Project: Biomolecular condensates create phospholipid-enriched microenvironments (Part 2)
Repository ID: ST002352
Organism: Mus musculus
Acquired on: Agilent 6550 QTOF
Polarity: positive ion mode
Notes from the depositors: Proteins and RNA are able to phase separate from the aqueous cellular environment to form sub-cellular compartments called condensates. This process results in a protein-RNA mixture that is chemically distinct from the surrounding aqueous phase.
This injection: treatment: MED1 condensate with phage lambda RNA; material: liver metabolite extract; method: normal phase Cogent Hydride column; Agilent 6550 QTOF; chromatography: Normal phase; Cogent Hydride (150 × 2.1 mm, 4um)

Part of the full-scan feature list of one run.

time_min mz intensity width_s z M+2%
6.68 1086.2 3.6e4 11 - -
6.71 836.2 4.2e4 19 - -
6.76 835.2 1.5e5 21 - -
6.88 143.1 1.5e5 146 - -
7.01 476.3 9.6e4 12 - -
7.36 351.2 4.9e4 145 - -
7.44 520.3 6.3e4 11 - -
7.46 580.2 4.7e4 24 - -
7.52 921.2 2.0e5 9 1 -
7.52 317.1 8.2e4 9 - -
7.52 609.1 5.9e4 10 - -
7.54 901.2 7.2e4 13 - -
7.84 564.4 4.0e4 9 - -
7.85 247.1 1.1e5 129 - -
7.87 233.1 6.5e4 103 - -
7.97 189.1 3.1e5 147 - -
7.99 188.1 4.8e4 7 - -
7.99 205.1 3.9e4 5 - -
8.04 900.2 1.1e5 21 1 -
8.17 859.2 4.8e4 25 - -
8.19 405.0 4.0e4 25 - -
8.22 166.1 4.2e5 8 1 -
8.22 120.1 1.3e5 8 - -
8.23 608.4 3.6e4 8 - -
8.30 187.1 2.0e5 170 - -
8.32 182.1 2.3e5 8 - -
8.32 165.1 3.7e4 6 - -
8.38 574.1 2.4e5 14 1 -
8.47 188.1 3.5e4 6 - -
8.48 176.1 3.2e5 12 - -
8.48 190.1 2.0e5 12 - -
8.50 194.1 2.0e5 11 - -
8.50 284.1 1.5e5 12 - -
8.50 102.1 5.2e4 15 - -
8.53 666.1 1.8e5 22 1 -
8.53 350.1 9.0e4 8 - -
8.55 321.1 7.8e4 24 - -
8.55 276.1 4.1e4 24 - -
8.58 150.1 2.9e5 9 - -
8.58 133.0 5.6e4 8 - -
